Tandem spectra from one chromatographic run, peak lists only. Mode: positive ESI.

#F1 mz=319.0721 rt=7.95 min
Product m/z: 135.043; 135.067; 145.025; 145.053; 146.120; 155.005; 155.057; 163.038; 164.042; 168.007; 169.011; 183.029; 184.029; 186.013; 194.017; 197.042; 205.045; 302.071
I(rel): 3; 3; 4; 3; 3; 4; 3; 28; 4; 18; 3; 100; 11; 3; 3; 3; 3; 3

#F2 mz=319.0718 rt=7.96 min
Product m/z: 135.042; 157.071; 163.040; 164.038; 168.006; 169.009; 183.029; 184.031; 209.041; 301.107; 316.195
I(rel): 3; 4; 24; 4; 32; 3; 100; 8; 3; 4; 3

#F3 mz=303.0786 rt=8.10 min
Product m/z: 107.048; 119.051; 123.045; 147.045; 148.048; 151.084; 153.017; 161.054; 182.008; 183.030; 184.031
I(rel): 5; 5; 8; 30; 7; 5; 5; 4; 6; 100; 10

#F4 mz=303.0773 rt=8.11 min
Product m/z: 119.045; 147.046; 148.051; 168.010; 181.008; 183.030; 184.028; 196.069; 197.054
I(rel): 6; 30; 5; 4; 5; 100; 9; 4; 4

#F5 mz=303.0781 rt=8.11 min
Product m/z: 147.042; 150.995; 168.011; 183.029; 184.037; 209.041
I(rel): 36; 5; 5; 100; 11; 4

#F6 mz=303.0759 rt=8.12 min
Product m/z: 119.049; 137.026; 147.046; 148.078; 153.018; 183.029; 184.032
I(rel): 10; 6; 42; 6; 5; 100; 12

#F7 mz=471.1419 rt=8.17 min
Product m/z: 71.048; 72.054; 75.043; 85.028; 97.024; 129.053; 147.065; 163.039; 164.041; 165.066; 177.052; 177.087; 217.102; 325.089; 326.097
I(rel): 21; 4; 4; 44; 4; 18; 4; 100; 15; 4; 4; 4; 4; 12; 4

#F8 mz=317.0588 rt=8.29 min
Product m/z: 167.999; 271.071; 302.044; 303.047
I(rel): 3; 4; 100; 22

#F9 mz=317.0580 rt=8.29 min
Product m/z: 168.003; 274.072; 302.045; 302.224; 303.049; 304.052
I(rel): 5; 2; 100; 2; 15; 3

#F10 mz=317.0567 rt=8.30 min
Product m/z: 129.075; 168.009; 273.034; 274.063; 302.042; 303.041; 304.059
I(rel): 1; 4; 2; 1; 100; 17; 2

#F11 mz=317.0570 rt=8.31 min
Product m/z: 65.027; 168.004; 169.014; 225.132; 274.036; 302.042; 302.155; 302.216; 303.044; 304.052
I(rel): 1; 3; 1; 1; 1; 100; 2; 1; 17; 2

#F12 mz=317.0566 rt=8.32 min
Product m/z: 135.041; 137.021; 168.007; 302.041; 303.044; 304.046
I(rel): 1; 1; 4; 100; 15; 2

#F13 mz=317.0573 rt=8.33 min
Product m/z: 168.005; 302.043; 303.046; 304.046
I(rel): 3; 100; 17; 3

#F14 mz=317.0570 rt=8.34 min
Product m/z: 168.005; 302.043; 302.181; 303.045; 304.051
I(rel): 2; 100; 1; 18; 3

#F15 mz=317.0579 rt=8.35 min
Product m/z: 168.006; 169.015; 302.042; 302.200; 303.047; 304.043
I(rel): 2; 1; 100; 1; 16; 2

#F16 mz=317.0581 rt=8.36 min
Product m/z: 168.006; 302.043; 303.049; 304.057
I(rel): 3; 100; 14; 2

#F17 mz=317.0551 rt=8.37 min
Product m/z: 99.017; 135.035; 168.010; 177.050; 271.064; 287.025; 302.044; 303.046; 304.050
I(rel): 1; 1; 4; 1; 1; 1; 100; 17; 3

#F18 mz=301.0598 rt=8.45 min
Product m/z: 245.080; 286.048; 287.051
I(rel): 15; 100; 16

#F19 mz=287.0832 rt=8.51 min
Product m/z: 103.055; 131.049; 140.007; 164.065; 168.005; 183.029; 184.038; 186.023; 287.087
I(rel): 5; 11; 10; 4; 31; 100; 8; 4; 5

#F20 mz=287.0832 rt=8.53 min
Product m/z: 103.051; 131.048; 132.051; 135.056; 168.006; 169.011; 177.064; 183.028; 184.030; 245.081; 269.106
I(rel): 4; 14; 3; 3; 28; 6; 3; 100; 8; 3; 3

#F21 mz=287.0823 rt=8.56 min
Product m/z: 91.047; 103.053; 131.048; 158.073; 168.007; 169.010; 183.029; 183.090; 184.033; 269.116; 287.085
I(rel): 3; 5; 12; 3; 42; 5; 100; 5; 9; 3; 9

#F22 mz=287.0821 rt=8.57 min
Product m/z: 103.053; 131.050; 132.060; 158.067; 168.006; 169.013; 183.029; 184.029; 245.078; 271.054
I(rel): 4; 16; 4; 3; 44; 4; 100; 6; 3; 3

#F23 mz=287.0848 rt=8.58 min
Product m/z: 103.052; 131.047; 145.076; 168.004; 169.015; 183.029; 184.031; 197.086; 269.121; 287.089
I(rel): 4; 12; 4; 25; 6; 100; 5; 4; 5; 10

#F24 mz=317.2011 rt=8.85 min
Product m/z: 69.068; 109.100; 145.063; 157.069; 159.078; 171.082; 172.086; 185.096; 199.110; 201.133; 211.113; 213.126; 214.135; 217.126; 225.129; 226.132; 269.184; 281.197
I(rel): 15; 21; 15; 11; 25; 35; 16; 17; 14; 12; 11; 100; 17; 12; 89; 15; 13; 15

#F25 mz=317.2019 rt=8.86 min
Product m/z: 69.068; 109.102; 145.065; 157.062; 159.081; 171.078; 185.096; 187.110; 189.089; 199.110; 211.113; 213.128; 214.129; 225.130; 226.129; 239.140; 269.192; 281.185
I(rel): 17; 11; 27; 11; 15; 57; 14; 14; 11; 17; 11; 100; 24; 60; 16; 19; 11; 16

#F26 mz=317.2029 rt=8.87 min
Product m/z: 69.070; 109.100; 157.065; 159.083; 171.079; 172.082; 185.099; 187.113; 197.094; 197.134; 199.114; 213.127; 214.131; 225.128; 226.131; 239.141; 269.184; 281.200
I(rel): 12; 13; 20; 16; 45; 11; 13; 11; 14; 10; 12; 100; 18; 54; 23; 17; 11; 18

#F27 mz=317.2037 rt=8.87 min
Product m/z: 69.067; 145.062; 157.065; 159.085; 171.080; 172.087; 185.095; 189.087; 199.111; 213.128; 214.135; 225.128; 226.128; 227.138; 239.145; 243.128; 269.186; 281.194
I(rel): 9; 16; 15; 17; 41; 13; 24; 9; 17; 70; 16; 100; 20; 18; 18; 10; 10; 14

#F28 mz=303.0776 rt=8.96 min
Product m/z: 68.933; 107.048; 119.046; 147.042; 148.046; 168.006; 169.008; 183.029; 184.033; 185.031; 185.060; 186.031
I(rel): 1; 2; 2; 16; 2; 35; 2; 100; 5; 2; 2; 2

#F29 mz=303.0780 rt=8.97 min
Product m/z: 112.016; 119.051; 123.044; 147.044; 148.044; 168.006; 169.010; 183.029; 184.033; 185.037; 186.012
I(rel): 1; 2; 2; 15; 2; 35; 4; 100; 10; 1; 1

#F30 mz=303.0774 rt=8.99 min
Product m/z: 119.050; 123.045; 140.010; 147.044; 168.006; 169.011; 183.029; 184.031
I(rel): 3; 1; 1; 15; 29; 3; 100; 8

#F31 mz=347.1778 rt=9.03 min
Product m/z: 185.092; 201.085; 213.123; 215.076; 217.085; 229.083; 230.092; 239.109; 243.102; 247.111; 248.109; 255.098; 257.119; 269.113; 287.127; 288.132; 311.163; 329.177
I(rel): 13; 15; 14; 22; 15; 67; 14; 33; 14; 14; 21; 17; 43; 24; 100; 24; 29; 31

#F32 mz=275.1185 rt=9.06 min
Product m/z: 95.047; 107.053; 119.046; 123.043; 131.046; 145.066; 147.045; 148.047; 153.019; 154.024; 158.074; 171.084; 184.088; 185.120; 213.127; 215.073; 239.111; 273.081
I(rel): 6; 5; 12; 8; 6; 5; 36; 12; 100; 16; 8; 15; 9; 5; 9; 6; 14; 20

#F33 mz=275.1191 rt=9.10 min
Product m/z: 153.017; 157.067; 171.080; 172.088; 184.089; 185.093; 185.134; 197.059; 197.090; 198.104; 201.057; 211.114; 213.128; 214.129; 215.069; 239.105; 240.113; 257.114
I(rel): 18; 35; 100; 12; 13; 21; 9; 13; 15; 19; 18; 21; 44; 13; 33; 59; 9; 13

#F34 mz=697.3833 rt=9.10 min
Product m/z: 123.116; 189.058; 203.073; 204.072; 215.075; 217.088; 221.080; 229.084; 257.117; 269.190; 275.127; 276.131; 285.153; 313.178; 314.181; 331.191; 332.198; 333.193
I(rel): 4; 5; 13; 3; 4; 3; 2; 2; 11; 2; 26; 5; 3; 29; 6; 100; 21; 3

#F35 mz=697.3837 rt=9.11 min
Product m/z: 123.116; 189.059; 203.071; 204.071; 215.070; 217.083; 231.098; 243.102; 257.117; 275.126; 276.134; 285.155; 313.180; 314.181; 331.191; 332.195; 333.201; 347.190
I(rel): 3; 5; 17; 3; 5; 4; 2; 3; 12; 32; 4; 3; 37; 9; 100; 22; 3; 2

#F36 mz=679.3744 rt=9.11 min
Product m/z: 109.100; 123.115; 189.054; 203.070; 215.072; 231.097; 243.105; 257.117; 258.119; 269.186; 275.129; 276.131; 285.147; 313.181; 314.186; 331.191; 332.194; 333.198
I(rel): 2; 4; 5; 14; 4; 3; 4; 14; 2; 2; 91; 16; 2; 52; 13; 100; 20; 2

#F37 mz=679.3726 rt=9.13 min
Product m/z: 123.117; 189.055; 203.069; 204.074; 215.071; 221.079; 239.110; 243.101; 257.118; 275.128; 276.131; 285.150; 285.181; 313.180; 314.183; 331.191; 332.192; 333.199
I(rel): 3; 6; 10; 2; 3; 2; 2; 2; 13; 87; 14; 3; 2; 52; 11; 100; 22; 3

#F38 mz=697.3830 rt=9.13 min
Product m/z: 123.115; 189.054; 203.070; 215.073; 217.093; 231.100; 257.117; 258.125; 269.194; 275.128; 276.127; 285.150; 285.187; 301.178; 313.180; 314.182; 331.191; 332.195
I(rel): 6; 7; 17; 3; 2; 3; 12; 2; 3; 30; 7; 2; 2; 3; 37; 8; 100; 25

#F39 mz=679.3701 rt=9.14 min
Product m/z: 109.102; 123.117; 189.053; 203.070; 215.065; 217.086; 243.103; 257.116; 269.184; 275.129; 276.132; 301.186; 313.180; 314.183; 331.190; 332.191; 333.201; 569.293
I(rel): 2; 3; 5; 14; 2; 3; 3; 11; 2; 92; 17; 2; 58; 15; 100; 19; 2; 2

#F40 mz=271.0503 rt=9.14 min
Product m/z: 71.052; 111.007; 113.024; 119.053; 131.045; 153.018; 171.082; 185.091; 192.114
I(rel): 15; 12; 16; 21; 15; 100; 17; 19; 13

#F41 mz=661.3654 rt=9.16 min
Product m/z: 257.113; 275.129; 276.130; 277.141; 313.181; 314.187; 331.190; 332.193; 333.194; 551.338
I(rel): 4; 100; 16; 3; 43; 10; 42; 9; 2; 2

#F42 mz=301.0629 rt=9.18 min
Product m/z: 107.052; 119.048; 123.047; 140.009; 147.044; 168.005; 169.013; 181.014; 182.030; 183.030; 184.031; 186.023; 286.043; 287.050; 288.062
I(rel): 2; 1; 1; 1; 15; 36; 3; 1; 1; 100; 2; 1; 7; 1; 1

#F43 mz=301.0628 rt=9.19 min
Product m/z: 91.055; 107.049; 112.015; 119.050; 141.023; 145.067; 147.043; 168.005; 183.028; 184.031; 191.078; 286.049; 287.054; 288.079
I(rel): 2; 1; 1; 4; 1; 1; 18; 37; 100; 6; 1; 15; 4; 1

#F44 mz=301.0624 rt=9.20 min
Product m/z: 91.063; 107.046; 119.050; 140.007; 147.042; 168.007; 169.005; 183.029; 184.032; 194.024; 215.081; 215.142; 227.142; 261.091; 286.046; 287.047
I(rel): 2; 1; 4; 3; 15; 36; 2; 100; 2; 2; 2; 2; 2; 2; 21; 3

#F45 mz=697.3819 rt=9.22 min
Product m/z: 123.118; 189.054; 203.071; 215.071; 217.083; 243.099; 245.120; 257.118; 258.123; 275.128; 276.132; 285.153; 285.178; 313.180; 314.184; 331.191; 332.194; 333.201
I(rel): 4; 7; 15; 5; 4; 4; 2; 13; 2; 27; 4; 2; 2; 36; 6; 100; 22; 2

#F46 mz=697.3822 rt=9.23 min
Product m/z: 123.117; 189.054; 191.072; 201.058; 203.070; 215.069; 217.086; 243.105; 257.117; 258.122; 275.128; 276.132; 285.146; 313.180; 314.187; 331.191; 332.195; 333.199
I(rel): 4; 7; 2; 3; 15; 4; 3; 3; 12; 3; 27; 5; 3; 35; 8; 100; 19; 2

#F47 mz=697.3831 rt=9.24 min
Product m/z: 109.101; 123.117; 189.054; 203.070; 204.073; 215.072; 217.089; 243.100; 257.117; 271.127; 275.129; 276.136; 285.145; 285.182; 313.180; 314.182; 331.191; 332.195
I(rel): 3; 6; 6; 20; 3; 4; 4; 4; 14; 3; 23; 3; 5; 3; 40; 8; 100; 24

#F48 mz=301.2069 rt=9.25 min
Product m/z: 129.094; 145.027; 147.043; 153.023; 168.005; 173.096; 175.108; 177.059; 183.028; 184.034; 199.147; 200.135; 201.123; 213.120; 227.145; 283.205; 286.051; 287.056
I(rel): 3; 4; 13; 4; 32; 5; 3; 5; 100; 3; 3; 3; 3; 3; 3; 4; 18; 3

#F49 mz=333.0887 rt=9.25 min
Product m/z: 69.069; 145.065; 157.066; 159.080; 160.084; 171.079; 177.056; 183.029; 189.057; 201.056; 203.071; 213.127; 215.069; 239.106; 240.107; 243.100; 257.115; 258.121
I(rel): 42; 74; 37; 100; 38; 55; 29; 36; 34; 45; 60; 69; 69; 62; 29; 36; 89; 36

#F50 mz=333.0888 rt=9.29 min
Product m/z: 145.030; 145.061; 159.080; 168.006; 169.010; 171.081; 177.055; 178.058; 183.030; 184.032; 185.059; 189.056; 197.045; 203.072; 213.133; 215.069; 239.109; 257.122
I(rel): 10; 4; 6; 23; 6; 4; 28; 3; 100; 8; 3; 4; 11; 4; 4; 3; 7; 4

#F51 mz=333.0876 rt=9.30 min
Product m/z: 137.058; 145.027; 145.065; 150.068; 159.082; 168.005; 169.010; 177.055; 178.057; 182.021; 183.029; 184.032; 197.044; 201.051; 203.068; 209.043; 213.123; 257.116
I(rel): 2; 12; 2; 2; 2; 25; 4; 25; 4; 2; 100; 8; 11; 2; 2; 2; 2; 2

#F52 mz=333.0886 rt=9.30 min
Product m/z: 117.035; 137.061; 145.028; 149.062; 150.066; 159.081; 163.040; 168.006; 169.010; 177.055; 178.058; 182.021; 183.029; 184.032; 197.044; 209.047; 213.131; 257.121
I(rel): 2; 2; 11; 1; 3; 2; 2; 21; 3; 25; 3; 2; 100; 7; 10; 1; 1; 1

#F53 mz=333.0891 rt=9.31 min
Product m/z: 117.035; 137.059; 145.028; 150.067; 163.037; 168.006; 169.012; 171.079; 177.055; 178.058; 182.020; 183.029; 184.031; 197.044; 198.050; 203.067; 239.107; 257.117
I(rel): 2; 1; 11; 3; 2; 21; 2; 2; 27; 3; 2; 100; 9; 15; 1; 1; 1; 1

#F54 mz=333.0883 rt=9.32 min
Product m/z: 117.033; 137.059; 145.029; 146.030; 150.067; 159.081; 163.039; 168.005; 169.012; 177.055; 178.057; 182.021; 183.029; 184.033; 197.044; 198.048; 209.042; 257.120
I(rel): 2; 2; 9; 1; 3; 1; 2; 21; 2; 29; 3; 1; 100; 9; 13; 1; 1; 1

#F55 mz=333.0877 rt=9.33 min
Product m/z: 117.034; 137.057; 145.028; 149.058; 150.066; 163.039; 168.006; 169.010; 177.055; 178.059; 182.021; 183.029; 184.033; 186.015; 197.045; 198.045; 209.042
I(rel): 1; 3; 11; 1; 3; 2; 19; 3; 26; 3; 2; 100; 7; 1; 15; 1; 2

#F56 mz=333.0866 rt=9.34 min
Product m/z: 117.032; 137.060; 145.029; 146.033; 150.069; 159.080; 163.038; 168.005; 169.011; 177.055; 178.055; 182.020; 183.029; 184.034; 185.033; 197.045; 203.066; 209.044
I(rel): 2; 2; 11; 1; 4; 1; 2; 22; 3; 33; 5; 2; 100; 7; 1; 13; 1; 2

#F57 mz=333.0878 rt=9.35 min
Product m/z: 117.035; 137.064; 145.028; 146.029; 150.068; 155.036; 157.061; 159.081; 168.005; 169.010; 177.054; 178.059; 182.018; 183.029; 184.032; 197.044; 198.046; 209.043
I(rel): 1; 2; 13; 1; 3; 1; 2; 2; 23; 2; 34; 3; 2; 100; 9; 10; 2; 1

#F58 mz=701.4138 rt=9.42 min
Product m/z: 125.132; 159.078; 177.056; 189.054; 191.069; 203.072; 204.074; 205.084; 231.098; 245.117; 259.130; 315.195; 316.198; 331.213; 332.215; 333.208; 334.212; 335.215
I(rel): 2; 2; 2; 18; 11; 14; 4; 3; 3; 4; 6; 74; 17; 2; 2; 100; 26; 6

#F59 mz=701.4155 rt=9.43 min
Product m/z: 145.065; 177.054; 189.056; 190.057; 191.071; 203.070; 205.087; 217.090; 231.106; 245.118; 259.137; 271.207; 315.195; 316.198; 331.226; 333.206; 334.209; 335.212
I(rel): 2; 3; 17; 2; 7; 10; 3; 2; 1; 3; 5; 3; 69; 16; 2; 100; 19; 3

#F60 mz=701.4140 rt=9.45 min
Product m/z: 145.061; 177.054; 189.054; 190.054; 191.070; 203.071; 205.085; 217.085; 231.096; 245.118; 259.135; 313.196; 315.195; 316.198; 333.206; 334.211; 335.217; 351.224
I(rel): 2; 2; 18; 2; 3; 14; 3; 3; 2; 3; 5; 2; 61; 11; 100; 16; 3; 1

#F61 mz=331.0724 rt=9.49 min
Product m/z: 69.069; 117.070; 131.084; 145.065; 159.079; 173.093; 177.055; 183.029; 185.061; 189.054; 191.074; 203.071; 217.089; 229.122; 231.102; 245.118; 315.054; 316.058
I(rel): 30; 20; 32; 97; 100; 23; 32; 21; 25; 51; 15; 83; 19; 16; 15; 23; 19; 22

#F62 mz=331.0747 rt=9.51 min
Product m/z: 69.070; 117.068; 145.066; 159.081; 173.097; 177.055; 185.062; 189.054; 203.071; 213.128; 227.138; 229.123; 239.143; 245.116; 257.154; 287.070; 315.054; 316.052
I(rel): 14; 15; 83; 100; 18; 22; 24; 37; 56; 15; 14; 29; 25; 19; 17; 14; 25; 21

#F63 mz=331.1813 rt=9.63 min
Product m/z: 69.068; 145.064; 157.063; 159.083; 171.076; 183.028; 185.095; 189.054; 203.071; 213.128; 225.127; 239.106; 243.104; 257.118; 313.178; 316.058; 317.059; 331.179
I(rel): 11; 12; 13; 15; 15; 9; 11; 8; 14; 16; 13; 12; 10; 11; 13; 100; 21; 9

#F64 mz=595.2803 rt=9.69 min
Product m/z: 85.063; 177.052; 185.098; 189.053; 191.069; 203.069; 227.144; 228.143; 229.085; 253.121; 271.133; 272.137; 289.145; 290.148; 541.265; 542.250; 559.264; 577.271
I(rel): 7; 2; 3; 2; 11; 2; 19; 4; 3; 7; 100; 17; 22; 5; 6; 4; 5; 5

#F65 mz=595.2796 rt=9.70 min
Product m/z: 85.064; 177.053; 191.073; 215.075; 227.143; 229.085; 253.121; 271.133; 272.134; 289.146; 290.144; 523.240; 541.256; 541.334; 542.258; 542.308; 559.275; 577.272
I(rel): 9; 3; 5; 3; 19; 3; 7; 100; 20; 29; 7; 3; 6; 3; 4; 3; 5; 4

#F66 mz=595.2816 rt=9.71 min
Product m/z: 85.067; 185.094; 189.054; 191.070; 227.142; 229.086; 253.122; 271.134; 272.141; 289.145; 290.159; 523.243; 541.262; 542.260; 559.267; 560.282; 577.285; 578.275
I(rel): 7; 3; 3; 9; 23; 4; 5; 100; 15; 26; 5; 4; 6; 4; 5; 3; 6; 3

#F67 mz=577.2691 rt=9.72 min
Product m/z: 85.062; 189.052; 191.068; 203.073; 227.141; 229.081; 243.144; 253.121; 254.122; 271.129; 271.198; 272.135; 289.142; 541.268; 542.253; 542.333; 559.262; 560.284
I(rel): 10; 5; 15; 8; 32; 9; 13; 15; 6; 100; 12; 23; 5; 17; 8; 5; 14; 6

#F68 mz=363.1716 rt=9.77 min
Product m/z: 109.100; 183.079; 199.072; 201.087; 211.076; 217.088; 227.106; 229.088; 230.095; 231.101; 247.097; 248.103; 249.104; 255.094; 311.165; 313.144; 327.261; 329.171
I(rel): 15; 14; 10; 17; 21; 23; 14; 100; 55; 13; 38; 91; 19; 10; 43; 19; 10; 42

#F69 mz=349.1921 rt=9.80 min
Product m/z: 159.080; 171.081; 185.095; 187.077; 199.110; 201.125; 213.128; 227.135; 229.119; 253.122; 255.138; 257.118; 269.190; 271.133; 272.139; 313.182; 331.191; 332.195
I(rel): 32; 28; 23; 27; 43; 22; 36; 34; 26; 22; 44; 78; 59; 100; 23; 58; 85; 26

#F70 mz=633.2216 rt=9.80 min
Product m/z: 103.053; 131.049; 132.051; 137.059; 149.058; 175.071; 187.078; 227.146; 239.105; 275.098; 279.095; 291.099; 311.136; 312.137; 318.153; 323.135; 329.178; 581.271
I(rel): 7; 100; 18; 45; 9; 18; 6; 7; 6; 9; 6; 7; 24; 7; 5; 15; 8; 5

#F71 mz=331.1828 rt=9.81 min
Product m/z: 145.066; 157.062; 159.079; 171.083; 185.096; 187.077; 199.112; 203.067; 213.128; 215.070; 229.086; 255.136; 257.115; 271.137; 272.133; 313.184; 316.057; 317.062
I(rel): 10; 5; 12; 7; 4; 4; 9; 5; 11; 6; 4; 7; 9; 9; 5; 5; 100; 17

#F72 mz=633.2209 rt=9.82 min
Product m/z: 131.049; 132.052; 137.059; 138.064; 149.062; 161.062; 175.073; 199.101; 259.154; 271.132; 275.089; 279.132; 291.100; 293.102; 311.124; 312.134; 323.121; 329.178
I(rel): 100; 6; 56; 8; 12; 6; 21; 6; 6; 15; 12; 7; 11; 7; 34; 8; 17; 8

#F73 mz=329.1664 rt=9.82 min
Product m/z: 109.100; 145.063; 159.080; 171.083; 185.097; 189.058; 199.110; 203.075; 211.108; 213.125; 215.068; 229.089; 239.107; 257.116; 271.134; 313.176; 316.059; 317.068
I(rel): 6; 9; 16; 8; 9; 6; 9; 6; 6; 15; 6; 8; 5; 13; 6; 6; 100; 9

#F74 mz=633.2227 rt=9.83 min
Product m/z: 103.053; 131.049; 132.052; 137.058; 149.059; 161.056; 175.076; 199.078; 253.119; 259.135; 271.135; 275.092; 279.104; 311.130; 312.132; 323.129; 329.174; 599.292
I(rel): 14; 100; 12; 46; 8; 6; 18; 7; 5; 6; 18; 10; 5; 32; 6; 17; 12; 6

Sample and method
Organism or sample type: Eremophila gibbosa
Mass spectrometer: micrOTOF-Q II
Material: leaf extract
Setting: eremean
Phylogenetic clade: h14
Dataset: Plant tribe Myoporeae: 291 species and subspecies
